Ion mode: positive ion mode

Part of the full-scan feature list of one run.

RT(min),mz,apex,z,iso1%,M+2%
3.13,255.942,1.3e4,-,-,-
3.13,936.562,1.0e4,-,-,-
3.13,935.705,8.8e3,1,68,-
3.14,319.053,1.1e4,-,-,-
3.14,524.631,8.2e3,3,97,-
3.14,273.166,1.3e4,1,14,-
3.14,696.437,8.3e3,1,26,-
3.15,545.254,1.8e4,-,-,-
3.15,545.003,1.4e4,2,88,-
3.15,726.672,8.6e3,-,-,-
3.15,545.755,5.7e3,-,-,-
3.15,716.374,6.1e3,2,53,-
3.16,229.142,3.7e4,1,11,-
3.16,239.088,2.7e4,1,9,-
3.16,572.833,1.1e4,1,25,-
3.16,217.107,7.7e3,-,-,-
3.16,600.001,6.8e3,3,93,-
3.16,291.111,6.0e3,-,-,-
3.17,394.197,9.4e3,-,-,-
3.17,204.105,6.4e3,-,-,-
3.18,241.105,3.1e4,-,-,-
3.18,569.274,1.7e4,3,95,-
3.19,477.303,1.1e4,2,51,-
3.19,521.806,2.0e4,2,60,-
3.19,600.322,6.3e3,-,-,-
3.19,740.461,5.6e3,-,-,-
3.20,581.324,3.1e4,2,64,-
3.20,608.626,9.2e3,3,99,-
3.20,272.936,7.6e3,-,-,-
3.20,574.312,6.0e3,-,-,-
3.20,690.705,5.5e3,3,112,-
3.21,626.860,1.6e4,2,55,-
3.21,912.436,7.2e3,2,111,-
3.22,430.244,3.2e4,1,22,-
3.22,184.002,1.3e4,-,-,-
3.22,503.788,8.6e3,2,30,-
3.22,503.537,7.6e3,2,70,-
3.22,272.933,8.1e3,-,-,-
3.22,789.470,7.1e3,1,39,-
3.23,576.829,5.8e3,-,-,-
3.24,576.324,2.0e4,-,-,-
3.24,431.708,1.5e4,2,52,-
3.24,576.071,1.4e4,2,100,-
3.24,791.421,1.2e4,2,55,-
3.24,633.539,1.0e4,-,-,-
3.24,689.902,9.6e3,2,64,-
3.24,560.967,7.9e3,3,90,-
3.24,791.173,7.1e3,2,143,-
3.24,633.743,6.8e3,-,-,-
3.24,633.138,6.6e3,-,-,-
3.25,496.622,9.3e3,3,70,-
3.25,511.275,7.1e3,3,93,-
3.25,645.597,1.1e4,2,39,-
3.25,645.340,8.5e3,2,90,-
3.25,860.449,6.1e3,-,-,-
3.26,97.992,4.4e4,-,-,-
3.26,633.337,2.7e4,2,54,-
3.26,563.808,7.6e3,1,33,-
3.26,427.884,2.9e4,3,63,-
3.26,641.322,2.5e4,2,57,-
3.26,259.203,2.3e4,-,-,-
3.26,652.314,7.0e3,2,64,-
3.26,660.294,6.2e3,2,57,-
3.27,203.064,1.1e4,-,-,-
3.27,733.061,7.0e3,3,123,-
3.27,718.029,2.8e4,3,111,-
3.27,548.512,8.2e3,-,-,-
3.27,730.679,6.4e3,1,38,-
3.27,548.763,5.9e3,-,-,-
3.27,567.293,5.6e3,2,50,-
3.28,553.780,1.2e4,-,-,-
3.29,553.530,1.0e4,2,73,-
3.29,279.092,8.1e3,-,-,-
3.30,272.936,7.7e3,-,-,-
3.30,299.109,2.6e4,1,12,-
3.31,741.706,3.7e4,3,114,-
3.31,566.028,9.5e3,2,99,-
3.31,566.271,1.3e4,-,-,-
3.31,557.307,9.2e3,3,70,-
3.31,754.689,9.2e3,3,79,-
3.32,767.006,6.6e3,-,-,-
3.32,445.288,5.9e3,2,48,-
3.32,285.131,2.1e4,-,-,-
3.32,952.407,9.3e3,3,97,-
3.32,666.853,7.9e3,1,31,-
3.32,575.990,6.6e3,3,87,-
3.33,769.249,4.8e4,-,-,-
3.33,743.392,4.5e4,3,117,-
3.33,846.069,3.3e4,-,-,-
3.33,714.732,1.8e4,-,-,-
3.33,857.476,1.7e4,-,-,-
3.33,779.704,1.6e4,-,-,-
3.33,830.675,9.9e3,-,-,-
3.33,567.536,9.6e3,-,-,-
3.33,567.282,8.9e3,2,72,-
3.33,651.289,8.6e3,-,-,-
3.33,857.771,7.0e3,-,-,-
3.33,952.851,6.8e3,-,-,-
3.33,996.611,6.4e3,-,-,-
3.33,756.377,6.4e3,-,-,-
3.33,705.225,4.4e4,-,-,-
3.33,185.114,3.0e4,1,8,-
3.33,846.271,2.3e4,-,-,-
3.33,591.645,2.2e4,3,87,-
3.33,939.852,1.8e4,-,-,-
3.33,714.644,1.8e4,-,-,-
3.33,779.522,1.8e4,-,-,-
3.33,939.736,1.5e4,-,-,-
3.33,830.511,1.2e4,-,-,-
3.33,247.086,7.0e3,-,-,-
3.33,846.567,5.9e3,-,-,-
3.33,604.298,5.7e3,3,171,-
3.34,769.431,3.1e4,-,-,-
3.34,651.132,1.7e4,-,-,-
3.34,779.614,1.6e4,-,-,-
3.34,689.017,1.4e4,3,101,-
3.34,714.809,1.3e4,-,-,-
3.34,769.614,1.2e4,-,-,-
3.34,712.087,1.1e4,-,-,-
3.34,846.472,7.9e3,-,-,-
3.34,627.317,6.4e3,-,-,-
3.34,605.968,5.9e3,3,115,-
3.34,712.371,5.5e3,-,-,-
3.34,779.885,7.5e3,-,-,-
3.34,762.378,7.1e3,-,-,-
3.35,240.150,1.9e4,1,16,-
3.35,952.520,1.3e4,-,-,-
3.35,952.633,1.1e4,-,-,-
3.35,279.096,8.5e3,-,-,-
3.35,467.302,7.7e3,2,42,-
3.35,869.923,7.5e3,2,107,-
3.35,708.389,6.5e3,2,69,-
3.36,857.464,1.6e4,-,-,-
3.36,370.506,1.5e4,3,57,-
3.36,738.387,8.7e3,-,-,-
3.36,555.254,8.2e3,2,63,-
3.36,737.889,5.5e3,-,-,-
3.36,939.960,1.9e4,-,-,-
3.36,940.071,1.8e4,-,-,-
3.36,724.654,7.6e3,3,111,-
3.36,563.761,7.3e3,-,-,-
3.37,940.185,1.8e4,-,-,-
3.37,639.027,9.5e3,3,108,-
3.37,675.331,8.9e3,3,104,-
3.37,940.297,8.8e3,-,-,-
3.37,687.979,6.2e3,3,96,-
3.37,679.762,5.8e3,-,-,-
3.37,942.397,1.3e4,2,82,-
3.37,594.547,9.3e3,2,37,-
3.37,927.435,7.3e3,2,89,-
3.38,998.876,9.4e3,-,-,-
3.38,641.580,6.7e3,3,66,-
3.38,594.294,6.1e3,2,108,-
3.38,694.411,1.0e4,2,86,-
3.38,489.314,8.3e3,2,48,-
3.38,272.933,7.3e3,-,-,-
3.38,888.003,6.2e3,-,-,-
3.41,699.345,7.1e3,-,-,-
3.41,881.278,6.3e3,-,-,-
3.41,933.240,5.6e3,-,-,-
3.42,511.327,9.2e3,2,49,-
3.42,933.124,8.5e3,-,-,-
3.42,654.143,2.6e4,-,-,-
3.42,654.343,2.6e4,-,-,-
3.42,653.944,1.4e4,1,32,-
3.42,545.121,9.9e3,3,161,-
3.42,388.194,9.9e3,2,45,-
3.42,817.421,8.7e3,1,17,-
3.42,817.668,6.2e3,-,-,-
3.43,545.288,1.7e4,3,56,-
3.43,654.542,1.4e4,-,-,-
3.43,203.063,1.3e4,1,14,-
3.43,654.747,9.1e3,-,-,-
3.43,805.191,1.0e4,-,-,-
3.43,805.590,9.2e3,-,-,-
3.43,805.387,9.0e3,-,-,-
3.43,272.936,7.3e3,-,-,-
3.43,805.786,6.4e3,-,-,-
3.44,637.865,5.1e4,2,83,-
3.44,438.229,7.4e3,3,78,-
3.45,533.339,9.8e3,2,56,-
3.46,638.013,1.6e4,1,22,-
3.46,638.685,9.0e3,-,-,-
3.46,545.644,7.2e3,3,85,-
3.47,573.279,1.7e4,2,64,-
3.47,474.356,1.6e4,1,29,-
3.47,395.172,1.3e4,3,57,-
3.47,555.353,1.2e4,2,51,-
3.47,592.252,1.1e4,2,63,-
3.47,703.579,7.2e3,-,-,-
3.47,584.269,7.0e3,2,73,-
3.47,648.741,6.9e3,-,-,-
3.47,648.539,6.5e3,-,-,-
3.48,600.304,6.9e3,-,-,-
3.48,904.499,6.5e3,-,-,-
3.48,904.664,5.8e3,-,-,-
3.48,600.505,5.5e3,-,-,-
3.48,723.803,9.0e3,-,-,-
3.48,304.248,8.9e3,1,19,-
3.48,229.139,6.9e3,-,-,-
